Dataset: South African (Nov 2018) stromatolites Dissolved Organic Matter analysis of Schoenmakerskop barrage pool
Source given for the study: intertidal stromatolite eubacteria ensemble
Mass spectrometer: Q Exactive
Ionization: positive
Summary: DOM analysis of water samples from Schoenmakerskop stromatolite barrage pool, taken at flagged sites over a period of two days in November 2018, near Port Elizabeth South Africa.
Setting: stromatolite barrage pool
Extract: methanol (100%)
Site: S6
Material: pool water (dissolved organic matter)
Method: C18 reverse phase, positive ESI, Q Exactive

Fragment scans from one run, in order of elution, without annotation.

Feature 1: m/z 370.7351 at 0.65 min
{"mz": 84.0445, "i": 53}; {"mz": 84.0812, "i": 59}; {"mz": 86.0601, "i": 76}; {"mz": 86.0964, "i": 87}; {"mz": 97.0286, "i": 73}
{"mz": 100.0756, "i": 61}; {"mz": 110.0605, "i": 52}; {"mz": 116.0709, "i": 52}; {"mz": 140.0358, "i": 48}; {"mz": 153.1029, "i": 50}
{"mz": 167.8149, "i": 49}; {"mz": 168.1022, "i": 51}; {"mz": 169.0968, "i": 58}; {"mz": 204.1356, "i": 48}; {"mz": 327.1398, "i": 80}
{"mz": 327.1729, "i": 82}; {"mz": 353.0883, "i": 76}; {"mz": 353.1395, "i": 100}

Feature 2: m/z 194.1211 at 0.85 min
{"mz": 78.9846, "i": 1}; {"mz": 82.9334, "i": 2}; {"mz": 91.0542, "i": 1}; {"mz": 96.9952, "i": 23}; {"mz": 115.0058, "i": 2}
{"mz": 118.9545, "i": 1}; {"mz": 119.9622, "i": 1}; {"mz": 120.0114, "i": 1}; {"mz": 141.9704, "i": 5}; {"mz": 142.9781, "i": 4}
{"mz": 147.9570, "i": 1}; {"mz": 156.9574, "i": 1}; {"mz": 170.9731, "i": 10}; {"mz": 176.1101, "i": 11}; {"mz": 194.1206, "i": 100}

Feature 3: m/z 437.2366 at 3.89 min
{"mz": 105.0548, "i": 13}; {"mz": 109.0649, "i": 12}; {"mz": 120.0809, "i": 10}; {"mz": 133.0492, "i": 21}; {"mz": 151.0753, "i": 11}
{"mz": 209.1294, "i": 11}; {"mz": 213.1595, "i": 15}; {"mz": 239.1067, "i": 12}; {"mz": 281.1174, "i": 10}; {"mz": 285.1119, "i": 10}
{"mz": 313.1066, "i": 11}; {"mz": 345.1345, "i": 11}; {"mz": 355.1189, "i": 11}; {"mz": 355.1586, "i": 12}; {"mz": 373.1273, "i": 18}
{"mz": 373.1694, "i": 14}; {"mz": 391.1383, "i": 16}; {"mz": 401.1208, "i": 20}; {"mz": 405.1270, "i": 28}; {"mz": 419.1290, "i": 22}
{"mz": 419.1868, "i": 16}; {"mz": 437.2337, "i": 100}

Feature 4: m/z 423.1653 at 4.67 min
{"mz": 95.0494, "i": 33}; {"mz": 107.0854, "i": 34}; {"mz": 109.0648, "i": 36}; {"mz": 135.0805, "i": 49}; {"mz": 163.0757, "i": 40}
{"mz": 163.1119, "i": 32}; {"mz": 173.0966, "i": 33}; {"mz": 177.0906, "i": 40}; {"mz": 199.1121, "i": 32}; {"mz": 215.1064, "i": 32}
{"mz": 271.1330, "i": 43}; {"mz": 295.1330, "i": 34}; {"mz": 299.1284, "i": 39}; {"mz": 313.1439, "i": 40}; {"mz": 317.1387, "i": 32}
{"mz": 331.1543, "i": 36}; {"mz": 341.1384, "i": 59}; {"mz": 359.1506, "i": 72}; {"mz": 377.1621, "i": 47}; {"mz": 387.1437, "i": 67}
{"mz": 405.1559, "i": 100}; {"mz": 406.1486, "i": 33}

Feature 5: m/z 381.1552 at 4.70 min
{"mz": 109.0648, "i": 19}; {"mz": 157.1011, "i": 18}; {"mz": 161.0962, "i": 20}; {"mz": 173.0963, "i": 25}; {"mz": 177.0910, "i": 19}
{"mz": 185.0959, "i": 18}; {"mz": 187.1115, "i": 20}; {"mz": 203.1064, "i": 20}; {"mz": 215.1063, "i": 19}; {"mz": 229.1215, "i": 23}
{"mz": 257.1164, "i": 27}; {"mz": 271.1330, "i": 27}; {"mz": 299.1282, "i": 32}; {"mz": 303.1233, "i": 18}; {"mz": 317.1392, "i": 42}
{"mz": 335.1491, "i": 25}; {"mz": 345.1335, "i": 32}; {"mz": 345.1720, "i": 18}; {"mz": 363.1459, "i": 56}; {"mz": 363.1871, "i": 19}
{"mz": 364.1411, "i": 19}; {"mz": 381.1504, "i": 100}

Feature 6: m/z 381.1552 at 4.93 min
{"mz": 109.0649, "i": 36}; {"mz": 123.0803, "i": 32}; {"mz": 133.1011, "i": 30}; {"mz": 135.0804, "i": 28}; {"mz": 161.0961, "i": 27}
{"mz": 173.0961, "i": 29}; {"mz": 187.1117, "i": 28}; {"mz": 201.1271, "i": 26}; {"mz": 211.1125, "i": 27}; {"mz": 229.1221, "i": 40}
{"mz": 257.1175, "i": 39}; {"mz": 271.1328, "i": 37}; {"mz": 275.1280, "i": 26}; {"mz": 299.1282, "i": 40}; {"mz": 299.1640, "i": 27}
{"mz": 303.1241, "i": 34}; {"mz": 317.1388, "i": 65}; {"mz": 335.1504, "i": 54}; {"mz": 345.1339, "i": 42}; {"mz": 345.1708, "i": 32}
{"mz": 363.1434, "i": 79}; {"mz": 381.1500, "i": 100}

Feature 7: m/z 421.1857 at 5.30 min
{"mz": 109.0647, "i": 31}; {"mz": 119.0854, "i": 30}; {"mz": 123.0803, "i": 36}; {"mz": 135.0806, "i": 29}; {"mz": 215.1065, "i": 32}
{"mz": 241.1222, "i": 30}; {"mz": 283.1332, "i": 30}; {"mz": 297.1126, "i": 30}; {"mz": 297.1489, "i": 37}; {"mz": 311.1273, "i": 36}
{"mz": 311.1637, "i": 30}; {"mz": 313.1800, "i": 88}; {"mz": 329.1392, "i": 32}; {"mz": 339.1591, "i": 34}; {"mz": 357.1298, "i": 45}
{"mz": 357.1715, "i": 51}; {"mz": 375.1383, "i": 30}; {"mz": 375.1857, "i": 30}; {"mz": 385.1673, "i": 47}; {"mz": 403.1369, "i": 52}
{"mz": 403.1832, "i": 69}; {"mz": 421.1905, "i": 100}

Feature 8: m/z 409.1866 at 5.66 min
{"mz": 95.0490, "i": 35}; {"mz": 97.0649, "i": 35}; {"mz": 107.0856, "i": 39}; {"mz": 109.0650, "i": 51}; {"mz": 123.0807, "i": 47}
{"mz": 125.0599, "i": 45}; {"mz": 135.0805, "i": 47}; {"mz": 151.0755, "i": 62}; {"mz": 163.0755, "i": 36}; {"mz": 173.0959, "i": 33}
{"mz": 177.0911, "i": 34}; {"mz": 271.1335, "i": 32}; {"mz": 285.1487, "i": 40}; {"mz": 327.1599, "i": 43}; {"mz": 345.1328, "i": 35}
{"mz": 345.1708, "i": 43}; {"mz": 363.1442, "i": 32}; {"mz": 363.1900, "i": 100}; {"mz": 373.1651, "i": 56}; {"mz": 391.1353, "i": 34}
{"mz": 391.1775, "i": 93}; {"mz": 392.1749, "i": 43}

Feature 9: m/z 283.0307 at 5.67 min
{"mz": 95.0492, "i": 72}; {"mz": 99.0441, "i": 45}; {"mz": 107.0855, "i": 46}; {"mz": 109.0648, "i": 49}; {"mz": 119.0854, "i": 40}
{"mz": 121.1012, "i": 43}; {"mz": 125.0961, "i": 72}; {"mz": 145.1013, "i": 40}; {"mz": 149.0962, "i": 41}; {"mz": 159.1169, "i": 46}
{"mz": 163.1118, "i": 52}; {"mz": 177.0908, "i": 42}; {"mz": 187.1115, "i": 45}; {"mz": 191.1064, "i": 49}; {"mz": 201.1274, "i": 41}
{"mz": 205.1225, "i": 59}; {"mz": 219.1382, "i": 66}; {"mz": 239.1643, "i": 100}; {"mz": 247.1328, "i": 65}; {"mz": 255.1705, "i": 43}
{"mz": 265.1426, "i": 76}; {"mz": 268.9784, "i": 49}

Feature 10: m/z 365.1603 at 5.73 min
{"mz": 95.0492, "i": 31}; {"mz": 107.0854, "i": 29}; {"mz": 109.0649, "i": 31}; {"mz": 119.0857, "i": 30}; {"mz": 135.0805, "i": 32}
{"mz": 161.0962, "i": 31}; {"mz": 171.1168, "i": 27}; {"mz": 241.1217, "i": 29}; {"mz": 255.1381, "i": 30}; {"mz": 259.1330, "i": 33}
{"mz": 273.1488, "i": 29}; {"mz": 283.1332, "i": 33}; {"mz": 287.1284, "i": 29}; {"mz": 301.1437, "i": 57}; {"mz": 301.1802, "i": 29}
{"mz": 306.1697, "i": 62}; {"mz": 319.1541, "i": 52}; {"mz": 329.1384, "i": 46}; {"mz": 329.1754, "i": 34}; {"mz": 347.1493, "i": 76}
{"mz": 347.1863, "i": 33}; {"mz": 365.1559, "i": 100}

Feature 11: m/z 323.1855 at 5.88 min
{"mz": 99.0441, "i": 46}; {"mz": 107.0854, "i": 30}; {"mz": 109.0648, "i": 40}; {"mz": 119.0857, "i": 25}; {"mz": 123.0804, "i": 35}
{"mz": 126.0914, "i": 25}; {"mz": 145.1010, "i": 25}; {"mz": 149.0961, "i": 25}; {"mz": 151.0753, "i": 37}; {"mz": 161.0962, "i": 26}
{"mz": 189.0907, "i": 26}; {"mz": 189.1274, "i": 27}; {"mz": 217.1221, "i": 32}; {"mz": 231.1377, "i": 28}; {"mz": 245.1170, "i": 25}
{"mz": 259.1327, "i": 38}; {"mz": 277.1439, "i": 26}; {"mz": 287.1281, "i": 27}; {"mz": 287.1643, "i": 42}; {"mz": 305.1383, "i": 48}
{"mz": 305.1751, "i": 67}; {"mz": 323.1812, "i": 100}

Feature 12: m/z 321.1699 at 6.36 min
{"mz": 84.0809, "i": 22}; {"mz": 95.0854, "i": 20}; {"mz": 107.0855, "i": 32}; {"mz": 109.0648, "i": 23}; {"mz": 109.1012, "i": 22}
{"mz": 119.0855, "i": 21}; {"mz": 133.1012, "i": 19}; {"mz": 135.0804, "i": 21}; {"mz": 145.1013, "i": 21}; {"mz": 149.0961, "i": 18}
{"mz": 159.1170, "i": 20}; {"mz": 161.0962, "i": 19}; {"mz": 173.0961, "i": 20}; {"mz": 215.1432, "i": 20}; {"mz": 243.1380, "i": 23}
{"mz": 257.1537, "i": 28}; {"mz": 261.1479, "i": 27}; {"mz": 275.1643, "i": 19}; {"mz": 285.1489, "i": 29}; {"mz": 303.1238, "i": 23}
{"mz": 303.1592, "i": 55}; {"mz": 321.1678, "i": 100}

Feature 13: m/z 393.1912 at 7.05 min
{"mz": 81.0700, "i": 42}; {"mz": 93.0700, "i": 43}; {"mz": 95.0492, "i": 42}; {"mz": 95.0855, "i": 60}; {"mz": 99.0440, "i": 43}
{"mz": 107.0854, "i": 51}; {"mz": 109.0648, "i": 51}; {"mz": 109.1011, "i": 50}; {"mz": 119.0856, "i": 47}; {"mz": 121.1011, "i": 44}
{"mz": 123.0804, "i": 49}; {"mz": 133.1011, "i": 55}; {"mz": 135.0804, "i": 43}; {"mz": 137.0960, "i": 51}; {"mz": 149.0960, "i": 45}
{"mz": 151.0754, "i": 42}; {"mz": 161.0959, "i": 40}; {"mz": 165.0910, "i": 40}; {"mz": 179.1063, "i": 59}; {"mz": 329.1750, "i": 54}
{"mz": 357.1699, "i": 41}; {"mz": 375.1804, "i": 100}

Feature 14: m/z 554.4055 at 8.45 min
{"mz": 81.0701, "i": 15}; {"mz": 93.0699, "i": 19}; {"mz": 95.0493, "i": 20}; {"mz": 95.0855, "i": 21}; {"mz": 99.0443, "i": 13}
{"mz": 107.0855, "i": 23}; {"mz": 109.0648, "i": 22}; {"mz": 109.1011, "i": 18}; {"mz": 119.0855, "i": 19}; {"mz": 121.0652, "i": 13}
{"mz": 121.1012, "i": 18}; {"mz": 123.0805, "i": 20}; {"mz": 133.1015, "i": 21}; {"mz": 135.0805, "i": 14}; {"mz": 137.0965, "i": 14}
{"mz": 145.1010, "i": 17}; {"mz": 147.1169, "i": 15}; {"mz": 149.0962, "i": 17}; {"mz": 157.1014, "i": 15}; {"mz": 518.3854, "i": 19}
{"mz": 536.4005, "i": 18}; {"mz": 554.4091, "i": 100}

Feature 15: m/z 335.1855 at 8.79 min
{"mz": 81.0700, "i": 56}; {"mz": 93.0700, "i": 48}; {"mz": 95.0855, "i": 57}; {"mz": 105.0699, "i": 40}; {"mz": 107.0854, "i": 72}
{"mz": 109.0647, "i": 50}; {"mz": 109.1012, "i": 69}; {"mz": 119.0854, "i": 53}; {"mz": 121.1011, "i": 56}; {"mz": 123.0804, "i": 45}
{"mz": 133.1010, "i": 53}; {"mz": 135.0803, "i": 49}; {"mz": 145.1010, "i": 49}; {"mz": 147.1167, "i": 40}; {"mz": 159.1170, "i": 52}
{"mz": 161.0959, "i": 44}; {"mz": 173.1325, "i": 40}; {"mz": 257.1534, "i": 41}; {"mz": 299.2002, "i": 84}; {"mz": 317.1741, "i": 69}
{"mz": 317.2114, "i": 90}; {"mz": 335.1826, "i": 100}

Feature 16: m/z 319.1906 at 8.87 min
{"mz": 81.0700, "i": 36}; {"mz": 84.0809, "i": 28}; {"mz": 93.0700, "i": 30}; {"mz": 95.0855, "i": 44}; {"mz": 105.0698, "i": 28}
{"mz": 107.0855, "i": 52}; {"mz": 109.0648, "i": 28}; {"mz": 109.1012, "i": 34}; {"mz": 119.0855, "i": 33}; {"mz": 121.1011, "i": 36}
{"mz": 123.0804, "i": 27}; {"mz": 125.0961, "i": 27}; {"mz": 131.0855, "i": 28}; {"mz": 133.1010, "i": 32}; {"mz": 145.1010, "i": 38}
{"mz": 159.1168, "i": 32}; {"mz": 171.1165, "i": 28}; {"mz": 173.1325, "i": 29}; {"mz": 273.1849, "i": 28}; {"mz": 301.1799, "i": 49}
{"mz": 301.2162, "i": 56}; {"mz": 319.1901, "i": 100}

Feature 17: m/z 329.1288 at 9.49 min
{"mz": 81.0701, "i": 17}; {"mz": 93.0699, "i": 16}; {"mz": 95.0492, "i": 11}; {"mz": 95.0856, "i": 21}; {"mz": 105.0700, "i": 16}
{"mz": 107.0855, "i": 17}; {"mz": 109.0648, "i": 14}; {"mz": 109.1012, "i": 19}; {"mz": 119.0856, "i": 20}; {"mz": 121.1012, "i": 20}
{"mz": 131.0856, "i": 13}; {"mz": 133.1011, "i": 18}; {"mz": 145.1013, "i": 21}; {"mz": 157.1015, "i": 14}; {"mz": 159.1168, "i": 17}
{"mz": 173.0960, "i": 11}; {"mz": 173.1322, "i": 11}; {"mz": 269.1537, "i": 19}; {"mz": 283.1696, "i": 16}; {"mz": 311.1641, "i": 31}
{"mz": 311.2008, "i": 17}; {"mz": 329.1293, "i": 100}
